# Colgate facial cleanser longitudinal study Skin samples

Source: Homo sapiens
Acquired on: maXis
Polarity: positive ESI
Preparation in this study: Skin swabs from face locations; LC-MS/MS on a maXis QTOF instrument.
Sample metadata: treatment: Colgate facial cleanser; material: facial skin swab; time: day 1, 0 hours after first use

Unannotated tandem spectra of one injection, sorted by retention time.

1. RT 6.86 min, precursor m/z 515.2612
118.0905/0.009
121.0601/0.008
125.0597/0.008
125.1304/0.011
131.1767/0.008
133.0831/0.021
145.0847/0.008
178.1118/0.010
179.1287/0.010
190.1667/0.010
239.0792/0.011
239.1462/0.096
249.1375/0.010
285.2827/0.009
289.1774/0.008
290.1871/0.009
301.2043/0.009
349.2232/0.008
367.1990/0.012
395.3106/0.033
411.3101/0.008
412.2859/0.008
435.2935/0.029
435.3625/0.199
436.3686/0.040
512.5020/0.009
513.3521/0.078
515.2584/1.000

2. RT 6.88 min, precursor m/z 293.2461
95.0825/0.373
99.0797/0.083
121.0970/0.057
123.1155/0.265
133.1021/0.079
133.9349/0.068
137.1289/0.112
141.0829/0.093
143.1038/0.139
147.1131/0.090
149.0965/0.059
149.1268/0.071
151.1421/0.087
152.1463/0.090
161.1314/0.074
165.1270/0.073
165.1578/0.150
173.1293/0.076
177.1230/0.116
191.1348/0.104
209.1524/0.088
209.1688/0.104
243.2083/0.089
259.1686/0.067
261.2177/0.259
263.1807/0.077
277.2159/0.116
293.2436/1.000

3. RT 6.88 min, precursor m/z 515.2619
89.0593/0.048
128.1441/0.014
133.0848/0.051
141.0821/0.013
149.0993/0.013
167.1025/0.012
197.2199/0.014
239.1457/0.128
240.1525/0.021
246.1460/0.012
273.1789/0.015
285.2873/0.014
286.2788/0.021
291.1883/0.014
303.1915/0.013
306.1375/0.012
313.2152/0.022
314.2125/0.015
375.2925/0.013
395.3097/0.018
396.3199/0.020
413.3162/0.020
435.3651/0.396
436.3714/0.191
437.3747/0.028
455.0804/0.014
513.3506/0.130
515.2601/1.000

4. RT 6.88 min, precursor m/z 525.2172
109.0981/0.048
123.1184/0.064
179.0025/0.098
205.0127/0.147
232.1426/0.053
233.1672/0.060
245.1417/0.050
249.0385/0.112
267.1371/0.090
267.1743/0.067
269.2032/0.059
278.2148/0.067
285.1500/0.090
331.1854/0.072
357.2095/0.058
365.1424/0.065
375.2189/0.092
401.2406/0.231
402.2319/0.102
443.2651/0.101
445.2605/1.000
446.2592/0.281
447.2650/0.089
505.3353/0.058
522.3856/0.054
523.2256/0.059
523.4188/0.055
525.2143/0.493

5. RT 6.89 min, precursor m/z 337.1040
93.0690/0.120
100.0678/0.083
127.1161/0.093
137.1304/0.065
143.1055/0.070
152.9927/0.079
215.1363/0.020
217.1465/0.105
224.2040/0.072
227.0569/0.075
229.0495/0.087
261.0489/0.051
279.1601/0.068
293.1125/0.083
293.2148/0.073
294.1193/0.053
295.2285/0.087
307.1755/0.079
313.1399/0.117
314.1236/0.079
315.1575/0.097
317.2715/0.052
320.2180/0.051
335.1801/0.045
335.3478/0.039
337.0995/1.000

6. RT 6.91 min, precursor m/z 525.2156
89.0586/0.153
113.1353/0.081
133.0825/0.091
163.1519/0.079
179.0013/0.182
180.1006/0.072
205.0094/0.135
207.1047/0.084
209.1543/0.082
239.0906/0.081
241.1004/0.071
267.1393/0.100
296.2032/0.079
309.1885/0.071
329.3038/0.108
369.2375/0.101
375.2188/0.169
401.2373/0.280
443.2680/0.095
445.2552/1.000
446.2640/0.579
447.2547/0.230
449.3693/0.077
467.3530/0.075
507.3547/0.075
509.3885/0.085
510.4086/0.073
525.2145/0.729

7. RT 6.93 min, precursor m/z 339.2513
125.1234/0.128
126.9757/0.085
163.1087/0.080
171.1413/0.084
187.0936/0.109
248.0555/0.082
278.2176/0.147
284.0094/0.085
296.2254/0.080
315.1733/0.060
319.1433/0.091
323.2540/0.043
335.9697/0.034
337.1050/0.580
337.1671/0.109
337.2038/0.108
337.2750/0.082
339.2478/1.000

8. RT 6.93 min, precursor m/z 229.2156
85.1025/0.070
86.1022/0.055
96.0517/0.077
97.9597/0.064
101.0562/0.071
111.1134/0.049
117.0903/0.079
135.0790/0.062
159.7989/0.026
159.8720/0.014
173.1513/0.061
177.1604/0.044
187.1660/0.041
189.8859/0.063
191.1823/0.063
193.1945/0.035
210.9938/0.060
211.1484/0.073
211.1991/0.048
229.2126/1.000

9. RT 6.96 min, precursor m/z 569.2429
163.0761/0.027
203.0197/0.053
204.0094/0.027
205.0170/0.090
206.0164/0.043
247.0268/0.027
247.0481/0.028
248.0407/0.041
249.0419/0.098
250.0503/0.053
275.0617/0.059
287.1647/0.025
292.0693/0.028
355.2012/0.030
357.2088/0.075
374.2277/0.028
375.2134/0.048
401.2319/0.156
402.2389/0.034
445.2632/0.112
487.2793/0.034
488.2938/0.080
489.2884/1.000
490.2945/0.219
491.2922/0.070
492.3071/0.031
567.2457/0.026
569.2438/0.628

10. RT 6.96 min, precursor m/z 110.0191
89.5070/0.173
90.9415/0.153
97.5164/0.198
98.5121/1.000
99.7087/0.045

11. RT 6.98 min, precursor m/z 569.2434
160.9879/0.027
205.0171/0.031
222.0113/0.022
249.0426/0.183
255.2425/0.039
275.0652/0.028
277.0727/0.052
285.1548/0.023
313.1792/0.024
355.1930/0.028
357.2060/0.023
376.2266/0.027
376.2556/0.024
401.2335/0.159
402.2365/0.044
444.2504/0.034
445.2684/0.100
446.2617/0.034
447.2805/0.025
487.2907/0.035
488.3090/0.048
489.2880/1.000
490.2897/0.335
491.2877/0.092
491.3378/0.026
567.2654/0.024
567.4498/0.026
569.2397/0.428

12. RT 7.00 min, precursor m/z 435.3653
95.0448/0.413
99.0788/0.301
99.1170/0.422
106.0723/0.301
111.1130/0.311
122.1061/0.291
133.0878/0.709
141.1605/0.291
195.1270/0.267
221.1231/0.243
239.1436/1.000
241.2494/0.427
242.1630/0.214
249.1457/0.243
255.2301/0.679
265.1802/0.330
285.2697/0.422
335.2537/0.349
339.2838/0.335
348.2556/0.296
351.2840/0.306
383.1568/0.223
393.2905/0.384
394.2006/0.214
394.2600/0.238
397.2014/0.238
401.3540/0.272
415.2842/0.214

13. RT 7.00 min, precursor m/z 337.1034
135.0796/0.044
153.0877/0.058
177.1230/0.022
193.1191/0.404
194.1213/0.082
199.1418/0.043
207.1233/0.037
221.1234/0.055
223.0804/0.048
227.1150/0.034
245.1796/0.062
246.1781/0.053
262.9269/0.026
279.2369/0.048
291.1913/0.259
292.1962/0.062
294.1890/0.039
294.2501/0.037
335.2426/0.052
337.1015/1.000

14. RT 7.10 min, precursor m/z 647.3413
167.0999/0.087
177.1090/0.193
189.1189/0.082
200.1488/0.085
210.1204/0.105
221.1414/0.092
227.1346/0.075
240.0884/0.084
257.0591/0.077
265.0999/0.143
267.1389/0.102
277.0475/0.081
283.1836/0.089
326.2185/0.094
327.1503/0.109
329.3149/0.121
337.1259/0.104
370.3520/0.079
397.2409/0.081
429.2502/0.078
429.2956/0.085
441.2115/0.078
479.3970/0.088
527.3691/0.112
567.4536/0.512
568.4485/0.172
591.3679/0.101
647.3389/1.000

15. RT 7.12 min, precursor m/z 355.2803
95.0827/0.086
139.1754/0.038
165.1631/0.078
166.1580/0.028
171.1004/0.071
177.1657/0.059
180.9929/0.081
245.2208/0.050
263.2383/0.131
294.2137/0.050
307.2606/0.060
313.2993/0.074
331.3109/0.208
353.2560/0.267
353.2715/0.285
355.2768/1.000

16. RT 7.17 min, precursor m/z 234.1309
85.0970/0.075
131.9729/0.111
156.1818/0.052
157.9711/0.040
164.9869/0.430
165.9896/0.088
185.9539/0.048
186.2344/0.024
188.0016/1.000
188.8733/0.023

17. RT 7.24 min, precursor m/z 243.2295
83.0485/0.044
101.0601/0.115
103.0749/0.060
111.1177/0.036
115.0727/0.039
131.1081/0.032
139.1095/0.037
180.1744/0.027
205.1942/0.035
207.2062/0.036
223.2081/0.032
226.1882/0.047
227.1273/0.027
243.2290/1.000

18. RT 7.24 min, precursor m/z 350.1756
95.0840/0.029
99.1128/0.030
114.9782/0.026
139.0221/0.035
163.0175/0.045
165.0345/0.041
176.9840/0.042
179.0679/0.027
183.0546/0.035
206.0737/0.028
215.0356/0.090
219.0788/0.035
235.0429/0.030
239.2354/0.076
240.2428/0.047
251.1264/0.040
273.2605/0.026
307.1337/0.037
313.2709/0.209
314.2704/0.029
323.1519/0.027
326.1635/0.032
327.1594/1.000
328.1631/0.081
331.2813/0.123
332.2892/0.045
348.2927/0.029
350.1793/0.149

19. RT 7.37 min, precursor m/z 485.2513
97.1017/0.013
124.0850/0.011
133.0839/0.036
177.1127/0.015
195.1209/0.091
225.2185/0.086
226.2209/0.011
243.2293/0.071
261.2347/0.011
405.3563/0.509
406.3582/0.116
407.3582/0.024
483.3830/0.028
485.2502/1.000

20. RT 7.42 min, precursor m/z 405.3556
89.0581/0.031
91.0671/0.058
107.0694/0.039
133.0826/0.110
134.0859/0.050
151.0953/0.094
171.1344/0.160
177.1051/0.039
183.0655/0.037
195.1208/0.371
205.1217/0.048
225.0417/0.046
275.0521/0.056
299.3003/0.062
300.2975/0.026
319.2903/0.032
337.2003/0.029
342.1696/0.036
346.1563/0.033
347.3068/0.051
348.3102/0.041
360.3127/0.042
362.0134/0.033
366.1451/0.048
385.3487/0.034
391.3389/0.069
403.1836/0.035
405.3520/1.000

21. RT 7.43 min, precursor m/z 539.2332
158.9929/0.031
160.9849/0.063
172.9975/0.031
180.9991/0.040
182.0865/0.044
203.0004/0.045
204.0186/0.032
205.0142/0.042
221.1413/0.033
249.1278/0.075
251.1333/0.031
283.2604/0.031
325.1784/0.032
327.1927/0.036
345.2072/0.051
389.2386/0.108
413.2556/0.037
415.2469/0.185
416.2477/0.035
457.2772/0.143
458.2829/0.052
459.2753/1.000
460.2753/0.268
461.2728/0.065
537.3318/0.036
537.3599/0.034
537.4210/0.037
539.2310/0.429

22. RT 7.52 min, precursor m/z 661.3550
109.0636/0.006
233.1719/0.006
239.0835/0.025
239.1776/0.005
267.1512/0.007
267.2091/0.005
291.1526/0.006
309.1311/0.007
321.1769/0.006
333.1919/0.007
348.2529/0.011
406.2276/0.006
455.2779/0.006
471.3699/0.018
472.3588/0.007
541.4042/0.109
542.4122/0.031
543.3978/0.007
557.3922/0.007
581.4026/0.015
582.4021/0.007
602.3071/0.009
623.3978/0.006
629.3573/0.006
657.4850/0.007
659.3842/0.006
659.4427/0.010
661.3531/1.000

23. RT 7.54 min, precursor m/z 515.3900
95.0491/0.023
97.1026/0.020
109.0888/0.017
121.0681/0.020
133.0817/0.016
134.0930/0.013
153.1265/0.013
153.1650/0.015
166.0880/0.019
171.0943/0.018
178.1122/0.024
211.1355/0.013
221.2269/0.020
223.0940/0.014
257.1893/0.029
278.2451/0.013
309.1845/0.018
329.2426/0.015
354.2493/0.017
384.1483/0.013
415.3568/0.020
428.2008/0.014
443.1364/0.020
443.3475/0.014
496.3618/0.015
512.3234/0.018
513.3463/0.083
515.3890/1.000

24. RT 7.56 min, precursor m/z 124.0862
113.9614/0.053
124.0861/1.000

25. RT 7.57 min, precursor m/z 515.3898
110.1021/0.020
149.0612/0.018
164.0748/0.018
169.1207/0.012
194.1631/0.012
239.2375/0.024
258.2465/0.015
275.1076/0.020
286.1683/0.012
314.2475/0.015
329.2054/0.016
329.2449/0.013
331.3249/0.015
334.1877/0.011
341.2831/0.012
356.2593/0.012
371.2741/0.015
372.2573/0.022
381.2806/0.018
393.1959/0.014
398.2798/0.012
409.3194/0.013
429.2853/0.015
456.3161/0.017
467.3749/0.012
495.4062/0.014
513.3421/0.265
515.3925/1.000

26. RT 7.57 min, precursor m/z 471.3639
109.0545/0.033
181.1219/0.033
183.1312/0.030
201.1221/0.026
213.0633/0.028
215.1779/0.018
215.7820/0.020
227.1746/0.024
239.0928/0.041
250.1419/0.024
263.2371/0.025
300.2087/0.028
311.2328/0.033
333.1265/0.020
353.1231/0.025
379.1555/0.024
393.3498/0.023
415.3276/0.030
431.3185/0.026
443.2640/0.026
452.3389/0.024
455.3447/0.039
468.5465/0.019
469.2082/0.025
469.3116/0.208
469.3918/0.029
469.4659/0.051
471.3624/1.000

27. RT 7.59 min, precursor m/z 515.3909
221.2220/0.026
239.2319/0.021
257.2429/0.066
258.2478/0.034
275.1065/0.126
305.1634/0.021
372.2510/0.021
429.3418/0.019
453.1929/0.020
453.3303/0.019
491.1695/0.020
513.3367/0.921
515.3900/1.000

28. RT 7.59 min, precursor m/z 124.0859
99.9439/0.097
113.9564/0.128
124.0839/1.000

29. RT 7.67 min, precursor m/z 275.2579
89.0593/0.144
96.0867/0.227
159.1375/0.114
177.0987/0.125
257.1582/0.125
257.2009/0.169
257.2495/1.000
258.2487/0.349
259.2475/0.194
275.2615/0.657

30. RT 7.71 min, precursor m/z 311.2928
95.0872/0.260
121.0976/0.164
124.0452/0.185
125.0580/0.206
127.1411/0.263
137.1329/0.274
139.1118/0.238
161.1262/0.217
169.1214/0.192
181.1911/0.256
182.1627/0.174
186.1550/0.256
203.1791/0.110
206.1635/0.278
227.1967/0.164
247.2438/0.779
251.2468/0.288
261.0412/0.231
263.2279/0.153
265.2531/0.256
270.2795/0.448
271.2747/0.505
281.1941/0.185
281.2481/0.189
283.2065/0.235
285.0810/0.100
292.1946/0.210
311.2897/1.000

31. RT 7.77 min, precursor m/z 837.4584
127.1461/0.015
177.1127/0.019
230.9847/0.015
231.0535/0.016
259.1634/0.018
287.1466/0.028
301.1779/0.014
345.9839/0.017
347.2149/0.017
367.1704/0.016
383.3186/0.015
415.2524/0.023
419.3028/0.016
436.1287/0.017
447.3224/0.015
481.2484/0.017
481.2940/0.014
547.3990/0.015
571.2722/0.014
717.5157/0.069
718.5181/0.072
719.5291/0.029
737.5228/0.022
750.4006/0.015
757.5540/0.032
759.5760/0.014
835.5243/0.047
837.4607/1.000

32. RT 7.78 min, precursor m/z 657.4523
87.0419/0.041
124.0823/0.067
125.0925/0.052
133.1097/0.050
149.1164/0.052
177.1092/0.039
189.1106/0.043
195.0977/0.034
285.1401/0.040
287.1306/0.033
335.1674/0.063
339.1449/0.061
344.1683/0.041
345.1554/0.035
355.1842/0.070
356.1911/0.065
420.3540/0.034
421.2909/0.035
435.3316/0.057
437.3345/0.046
447.3473/0.036
617.4533/0.039
619.4298/0.057
654.4406/0.064
654.5036/0.036
655.4141/0.083
655.5168/0.054
657.4518/1.000

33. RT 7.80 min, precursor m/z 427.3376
101.0697/0.130
125.0796/0.127
153.0538/0.053
171.1335/0.072
179.0683/0.094
192.0726/0.094
197.0820/0.083
203.1843/0.053
205.1855/0.036
209.0794/0.050
219.1973/0.053
235.1374/0.141
238.1211/0.127
253.0998/0.083
275.1979/0.083
297.2514/0.052
304.2694/0.078
324.3257/0.282
331.2926/0.072
338.9862/0.030
393.3425/0.052
408.3754/0.060
412.3676/0.063
424.3322/0.030
425.2314/0.058
425.2815/0.136
425.3312/0.144
427.3435/1.000

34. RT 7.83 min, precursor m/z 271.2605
107.0873/0.870
109.1067/1.000
117.0917/0.522
173.1488/0.446
191.1786/0.587
207.2027/0.120
230.2198/0.793
235.2024/0.696
253.1508/0.500

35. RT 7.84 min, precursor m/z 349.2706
193.0831/0.029
229.0905/0.033
259.2453/0.030
265.1336/0.014
267.2590/0.028
305.2375/0.033
313.1649/0.040
315.1317/0.015
323.1501/0.024
347.1140/0.016
347.2536/0.078
349.2695/1.000

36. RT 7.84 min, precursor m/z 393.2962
97.0632/0.060
113.0589/0.036
163.0732/0.043
192.9961/0.054
242.0346/0.010
251.1243/0.037
251.1809/0.056
255.2128/0.064
261.1844/0.028
273.2054/0.020
291.0663/0.030
291.1549/0.023
305.2497/0.037
335.2087/0.028
346.3431/0.020
350.1216/0.044
351.2488/0.047
353.2787/0.040
354.2231/0.010
355.8138/0.012
365.1946/0.030
391.2868/0.136
393.2947/1.000

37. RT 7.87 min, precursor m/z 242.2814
101.0616/0.059
135.0764/0.076
184.1389/0.058
225.1472/0.055
242.2819/1.000

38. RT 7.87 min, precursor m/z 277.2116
115.0740/0.117
232.1108/0.163
277.2101/1.000

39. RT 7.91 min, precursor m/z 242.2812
91.0534/0.098
103.0757/0.164
131.1060/0.108
153.1217/0.114
205.1835/0.114
207.1385/0.106
209.1870/0.096
215.2020/0.545
223.2059/0.104
242.2823/1.000

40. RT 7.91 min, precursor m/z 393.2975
111.1160/0.145
135.1176/0.101
162.1286/0.124
169.1928/0.097
171.1337/0.113
199.0945/0.130
201.1649/0.103
221.1508/0.052
235.0741/0.080
249.1071/0.118
258.0146/0.095
275.1568/0.097
337.1172/0.076
337.1411/0.053
345.2409/0.094
374.3103/0.082
391.1437/0.147
391.3190/0.097
393.2928/1.000

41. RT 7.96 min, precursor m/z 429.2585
93.0636/0.083
123.0373/0.131
135.1127/0.110
171.1147/0.127
173.1296/0.149
183.1452/0.073
185.1402/0.170
196.0065/0.087
219.2050/0.122
223.0972/0.129
224.1608/0.089
230.1169/0.087
248.1417/0.170
267.0748/0.098
272.9822/0.152
289.1742/0.102
300.8419/0.145
319.2285/0.081
324.3227/0.158
325.3358/0.141
385.2306/0.095
393.2757/0.087
393.3408/0.151
413.3781/0.297
426.2136/0.104
427.3229/0.174
427.3530/0.216
429.2609/1.000

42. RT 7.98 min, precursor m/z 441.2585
113.0607/0.051
123.0377/0.026
157.0809/0.033
159.0958/0.028
171.1324/0.023
196.1424/0.026
217.1564/0.028
221.1124/0.039
225.1119/0.037
237.1388/0.020
237.1705/0.027
253.1905/0.032
255.1148/0.016
257.1776/0.029
263.1276/0.052
263.1926/0.025
285.1630/0.035
287.2374/0.023
304.2002/0.024
335.2243/0.023
367.2034/0.024
381.2968/0.026
404.2577/0.032
421.3375/0.029
425.3263/0.026
439.2185/0.022
439.3247/0.037
441.2599/1.000

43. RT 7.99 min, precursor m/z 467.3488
109.1031/0.489
117.0642/0.147
149.0938/0.136
167.1098/0.214
173.1351/0.223
179.0660/0.147
187.1454/0.327
188.1499/0.153
194.1611/0.188
201.1609/0.393
209.1108/0.168
220.1814/0.153
263.1332/0.249
269.0974/0.150
269.2217/0.162
311.1566/0.145
328.0755/0.194
329.2476/0.197
359.1985/0.147
399.1463/0.185
405.3373/0.214
407.2430/0.150
407.3164/0.249
415.3121/0.162
449.3521/0.185
465.3229/0.243
465.4138/0.266
467.3432/1.000

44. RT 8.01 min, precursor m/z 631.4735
143.1044/0.040
153.0876/0.062
167.0650/0.050
173.1337/0.040
183.0962/0.039
195.0931/0.034
207.1085/0.046
229.1172/0.048
233.1556/0.035
235.1757/0.044
239.1744/0.050
271.1054/0.037
287.2352/0.059
308.1562/0.050
317.1650/0.041
319.1888/0.033
329.1629/0.055
371.1087/0.038
411.3514/0.052
427.2412/0.048
463.0237/0.040
487.3289/0.050
522.0744/0.062
561.4177/0.034
629.1877/0.042
629.3613/0.080
629.4335/0.090
631.4700/1.000

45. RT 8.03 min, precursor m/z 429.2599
151.1471/0.361
164.1561/0.329
179.1477/0.297
203.1784/0.342
211.2015/0.355
240.0089/0.194
262.1877/0.213
275.2699/0.297
324.3185/1.000
325.3216/0.542
352.2852/0.329
355.1711/0.297
362.1676/0.342
374.3215/0.342
386.2257/0.284
387.2324/0.200
395.3405/0.310
410.0159/0.161
411.2963/0.219
411.3633/0.155
412.3817/0.348
413.3432/0.316
413.4065/0.458
426.3770/0.252
427.2716/0.361
427.3059/0.406
427.3504/0.393
427.3911/0.116

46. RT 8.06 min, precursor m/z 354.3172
95.0831/0.302
111.0772/0.131
127.0965/0.229
137.1315/0.411
165.0902/0.172
179.1005/0.083
195.1088/0.188
223.1042/0.140
235.1278/0.182
257.2267/0.156
282.1122/0.204
293.1763/0.118
294.1447/0.159
307.2584/0.255
311.0395/0.076
313.2965/0.054
319.2929/0.115
331.3029/1.000
332.2909/0.172
335.2890/0.172
349.3026/0.127
352.1338/0.105
352.2079/0.242
354.3125/0.685

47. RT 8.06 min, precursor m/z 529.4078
89.0630/0.717
167.0583/0.652
173.1291/0.478
174.1412/0.554
176.1419/0.522
179.0652/0.532
181.0422/0.598
189.1590/0.695
191.1697/1.000
195.1154/0.478
225.1105/0.750
241.1940/0.684
245.1821/0.511
275.1669/0.489
281.1389/0.750
285.2885/0.815
312.1456/0.609
316.2042/0.576
317.1684/0.598
337.2217/0.912
371.2050/0.609
385.2825/0.609
400.3096/0.674
438.3741/0.598
512.2881/0.543
526.5476/0.609
527.3365/0.619
527.3979/0.511

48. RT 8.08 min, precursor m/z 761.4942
167.0638/0.052
178.1161/0.044
197.0812/0.055
211.1368/0.042
248.1698/0.052
256.1149/0.047
265.1414/0.049
272.1816/0.045
293.1350/0.045
309.1318/0.042
345.1685/0.045
347.2330/0.050
349.1470/0.039
356.1502/0.060
363.1214/0.052
375.1946/0.050
379.1953/0.060
451.2248/0.055
495.2437/0.088
502.3229/0.055
553.4102/0.049
575.2620/0.060
589.4868/0.042
703.4969/0.249
741.5515/0.042
759.5026/0.084
759.5524/0.103
761.5003/1.000

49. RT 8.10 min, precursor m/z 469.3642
107.0847/0.639
121.1005/1.000
123.0415/0.508
163.0696/0.393
173.1299/0.557
187.1453/0.410
189.1652/0.844
190.1663/0.483
203.1747/0.524
207.1811/0.410
216.1859/0.533
233.1545/0.533
233.1847/0.582
237.2178/0.442
251.1879/0.418
283.1504/0.541
313.2187/0.459
357.2366/0.483
381.1500/0.393
391.3335/0.754
394.3181/0.524
409.3534/0.803
419.3244/0.508
450.3954/0.475
466.2445/0.631
467.2045/0.410
467.2795/0.631
467.4277/0.402

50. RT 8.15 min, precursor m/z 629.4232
137.0559/0.149
177.1215/0.237
183.1012/0.146
191.1045/0.183
203.1165/0.174
219.2179/0.151
227.1182/0.180
239.1276/0.149
264.8561/0.166
285.2271/0.143
289.2522/0.200
308.2695/0.143
311.1945/0.183
329.1578/0.154
336.1096/0.157
341.1359/0.166
353.2645/0.143
399.1606/0.166
421.3012/0.143
442.3725/0.143
463.3560/0.151
469.3316/0.166
497.2774/0.200
583.4609/0.166
627.3151/0.183
627.4250/0.263
627.4601/0.380
629.4247/1.000

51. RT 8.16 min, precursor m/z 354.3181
99.0582/0.136
107.0506/0.139
109.1035/0.128
111.1172/0.131
147.0854/0.120
149.0660/0.181
181.0885/0.131
215.1752/0.105
218.9187/0.126
224.0995/0.144
239.1309/0.097
243.1248/0.071
251.2324/0.123
255.1751/0.047
292.2668/0.102
294.1983/0.147
309.1395/0.092
313.2864/0.115
324.3273/0.780
324.8955/0.034
325.3250/0.175
326.3666/0.058
331.3009/0.851
349.3080/0.097
354.3169/1.000
